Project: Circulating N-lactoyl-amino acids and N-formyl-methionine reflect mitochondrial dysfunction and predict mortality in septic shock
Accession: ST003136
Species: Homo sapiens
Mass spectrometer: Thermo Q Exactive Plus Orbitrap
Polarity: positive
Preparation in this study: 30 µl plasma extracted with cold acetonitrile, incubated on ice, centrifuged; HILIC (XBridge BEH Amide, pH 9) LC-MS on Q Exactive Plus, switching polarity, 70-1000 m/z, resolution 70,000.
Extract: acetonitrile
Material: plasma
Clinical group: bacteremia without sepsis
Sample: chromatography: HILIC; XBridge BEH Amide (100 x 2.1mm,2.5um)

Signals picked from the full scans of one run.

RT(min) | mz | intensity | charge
4.63 | 104.098 | 8.7e4 | -
4.63 | 361.019 | 5.0e4 | -
4.65 | 236.162 | 2.1e5 | -
4.65 | 258.144 | 2.1e5 | -
4.65 | 328.139 | 2.0e5 | -
4.65 | 334.159 | 1.9e5 | -
4.65 | 386.116 | 1.5e5 | -
4.65 | 356.141 | 1.5e5 | -
4.65 | 260.149 | 1.0e5 | -
4.65 | 118.788 | 9.3e4 | -
4.65 | 117.390 | 8.9e4 | -
4.65 | 96.922 | 7.8e4 | -
4.65 | 392.287 | 5.7e4 | -
4.65 | 78.956 | 4.3e4 | -
4.65 | 87.046 | 4.1e4 | -
4.65 | 351.124 | 3.7e4 | -
4.67 | 144.927 | 3.5e5 | -
4.67 | 317.207 | 1.5e5 | -
4.67 | 168.946 | 1.2e5 | -
4.67 | 234.918 | 9.9e4 | -
4.67 | 214.090 | 9.1e4 | -
4.67 | 339.037 | 8.6e4 | -
4.67 | 143.082 | 5.7e4 | -
4.67 | 186.995 | 4.4e4 | -
4.67 | 395.152 | 4.3e4 | -
4.67 | 196.986 | 3.6e4 | -
4.69 | 118.044 | 5.0e5 | -
4.69 | 189.069 | 4.7e4 | -
4.69 | 213.160 | 3.8e4 | -
4.71 | 177.143 | 8.2e5 | -
4.71 | 201.984 | 7.7e5 | -
4.71 | 118.130 | 4.9e5 | -
4.71 | 245.948 | 4.3e5 | -
4.71 | 118.079 | 3.7e5 | -
4.71 | 317.056 | 1.9e5 | -
4.71 | 223.966 | 1.8e5 | -
4.71 | 202.155 | 1.5e5 | -
4.71 | 267.930 | 1.5e5 | -
4.71 | 219.010 | 5.4e4 | -
4.73 | 433.031 | 7.1e5 | 1
4.73 | 178.086 | 4.7e5 | -
4.73 | 90.091 | 3.5e5 | -
4.73 | 119.048 | 3.1e5 | -
4.73 | 145.105 | 2.9e5 | -
4.73 | 449.005 | 2.2e5 | -
4.73 | 490.990 | 1.8e5 | -
4.73 | 271.075 | 1.7e5 | -
4.73 | 350.121 | 1.4e5 | -
4.73 | 616.070 | 1.3e5 | -
4.73 | 98.096 | 9.6e4 | -
4.73 | 261.922 | 5.9e4 | -
4.73 | 327.008 | 5.1e4 | -
4.75 | 228.010 | 7.6e5 | 1
4.75 | 293.056 | 6.7e5 | 1
4.75 | 427.023 | 6.4e5 | 1
4.75 | 226.045 | 5.8e5 | 1
4.75 | 177.134 | 4.0e5 | -
4.75 | 258.108 | 2.5e5 | -
4.75 | 408.098 | 2.4e5 | 1
4.75 | 243.984 | 2.3e5 | -
4.75 | 126.066 | 1.9e5 | -
4.75 | 309.030 | 1.7e5 | -
4.75 | 843.073 | 1.4e5 | -
4.75 | 638.052 | 1.3e5 | -
4.75 | 358.113 | 9.2e4 | -
4.75 | 185.005 | 8.4e4 | -
4.75 | 147.118 | 6.5e4 | -
4.75 | 207.059 | 5.9e4 | -
4.75 | 189.123 | 5.7e4 | -
4.75 | 334.137 | 3.9e4 | -
4.77 | 204.063 | 8.4e5 | 1
4.77 | 539.187 | 7.8e5 | 1
4.77 | 396.069 | 7.5e5 | 1
4.77 | 402.077 | 5.8e5 | 1
4.77 | 307.026 | 5.2e5 | -
4.77 | 799.110 | 3.8e5 | 1
4.77 | 607.098 | 1.7e5 | -
4.77 | 251.196 | 1.4e5 | -
4.77 | 206.028 | 1.1e5 | -
4.77 | 323.000 | 1.1e5 | -
4.77 | 220.037 | 1.1e5 | -
4.77 | 103.050 | 9.2e4 | -
4.77 | 821.090 | 6.8e4 | -
4.77 | 108.044 | 6.2e4 | -
4.77 | 201.160 | 5.7e4 | -
4.77 | 365.047 | 5.5e4 | -
4.77 | 403.171 | 5.2e4 | -
4.79 | 104.111 | 8.2e5 | -
4.79 | 95.049 | 6.8e5 | -
4.79 | 244.079 | 5.7e5 | -
4.79 | 390.105 | 5.4e5 | -
4.79 | 407.075 | 4.9e5 | -
4.79 | 349.073 | 3.6e5 | -
4.79 | 118.065 | 3.4e5 | -
4.79 | 102.091 | 2.8e5 | -
4.79 | 183.078 | 2.4e5 | -
4.79 | 121.065 | 2.3e5 | -
4.79 | 495.075 | 2.0e5 | -
4.79 | 306.030 | 2.0e5 | -
4.79 | 416.166 | 1.8e5 | -
4.79 | 104.113 | 1.7e5 | -
4.79 | 168.063 | 1.1e5 | -
4.79 | 613.094 | 1.1e5 | -
4.79 | 550.194 | 1.0e5 | -
4.79 | 107.049 | 1.0e5 | -
4.79 | 103.054 | 9.0e4 | -
4.79 | 164.070 | 8.9e4 | -
4.79 | 137.060 | 8.5e4 | -
4.79 | 348.068 | 7.6e4 | -
4.79 | 348.077 | 7.2e4 | -
4.79 | 351.063 | 7.1e4 | -
4.79 | 77.038 | 6.0e4 | -
4.79 | 246.095 | 6.0e4 | -
4.79 | 236.103 | 5.8e4 | -
4.79 | 109.065 | 5.6e4 | -
4.79 | 217.107 | 5.4e4 | -
4.79 | 205.097 | 5.3e4 | -
4.79 | 225.207 | 5.1e4 | -
4.79 | 100.039 | 4.3e4 | -
4.79 | 158.117 | 3.4e4 | -
4.79 | 265.116 | 2.8e4 | -
4.81 | 408.073 | 2.9e5 | -
4.81 | 577.087 | 2.9e5 | -
4.81 | 388.040 | 2.0e5 | -
4.81 | 555.106 | 1.9e5 | -
4.81 | 197.053 | 1.8e5 | -
4.81 | 406.079 | 1.3e5 | -
4.81 | 344.158 | 1.2e5 | -
4.81 | 216.027 | 1.2e5 | -
4.81 | 194.045 | 1.1e5 | -
4.81 | 203.043 | 1.0e5 | -
4.81 | 169.058 | 1.0e5 | -
4.81 | 281.030 | 6.3e4 | -
4.81 | 320.197 | 5.8e4 | -
4.81 | 165.991 | 4.5e4 | -
4.81 | 477.213 | 4.3e4 | -
4.81 | 234.087 | 4.2e4 | -
4.81 | 359.135 | 2.8e4 | -
4.83 | 721.143 | 8.5e5 | 1
4.83 | 187.108 | 3.1e5 | -
4.83 | 573.043 | 2.9e5 | -
4.83 | 147.076 | 2.1e5 | -
4.83 | 246.108 | 2.0e5 | -
4.83 | 144.009 | 1.8e5 | -
4.83 | 337.175 | 1.7e5 | -
4.83 | 388.135 | 1.4e5 | -
4.83 | 175.071 | 1.0e5 | -
4.83 | 383.057 | 9.0e4 | -
4.83 | 134.060 | 7.8e4 | -
4.83 | 187.144 | 6.4e4 | -
4.83 | 359.145 | 6.3e4 | -
4.83 | 279.134 | 5.5e4 | -
4.83 | 88.022 | 4.0e4 | -
4.83 | 306.181 | 3.3e4 | -
4.85 | 699.162 | 7.2e5 | 1
4.85 | 110.060 | 5.3e5 | -
4.85 | 463.138 | 1.6e5 | -
4.85 | 449.176 | 1.6e5 | -
4.85 | 459.197 | 1.1e5 | -
4.85 | 203.980 | 1.1e5 | -
4.85 | 120.011 | 7.4e4 | -
4.85 | 643.333 | 5.2e4 | -
4.85 | 158.064 | 4.2e4 | -
4.85 | 310.131 | 3.0e4 | -
4.87 | 497.081 | 8.1e5 | 1
4.87 | 677.180 | 7.7e5 | -
4.87 | 80.049 | 6.0e5 | -
4.87 | 188.103 | 3.9e5 | -
4.87 | 74.024 | 3.6e5 | -
4.87 | 319.063 | 2.8e5 | -
4.87 | 159.113 | 2.5e5 | -
4.87 | 136.043 | 2.4e5 | -
4.87 | 119.093 | 1.7e5 | -
4.87 | 372.140 | 1.5e5 | -
4.87 | 245.150 | 1.2e5 | -
4.87 | 194.102 | 8.0e4 | -
4.87 | 237.087 | 7.8e4 | -
4.89 | 160.097 | 5.1e5 | -
4.89 | 453.117 | 4.3e5 | -
4.89 | 118.129 | 2.8e5 | -
4.89 | 119.092 | 2.5e5 | -
4.89 | 212.103 | 2.1e5 | -
4.89 | 120.093 | 2.1e5 | -
4.89 | 622.096 | 2.1e5 | -
4.89 | 118.077 | 1.8e5 | -
4.89 | 98.035 | 1.7e5 | -
4.89 | 115.061 | 1.6e5 | -
4.89 | 190.107 | 1.5e5 | -
4.89 | 118.100 | 1.5e5 | -
4.89 | 519.063 | 1.4e5 | -
4.89 | 337.142 | 1.4e5 | -
4.89 | 600.114 | 1.4e5 | -
4.89 | 644.078 | 1.3e5 | -
4.89 | 96.081 | 1.1e5 | -
4.89 | 118.104 | 9.9e4 | -
4.89 | 147.113 | 8.7e4 | -
4.89 | 234.027 | 8.0e4 | -
4.89 | 155.082 | 7.5e4 | -
4.89 | 408.180 | 6.7e4 | -
4.89 | 170.092 | 6.6e4 | -
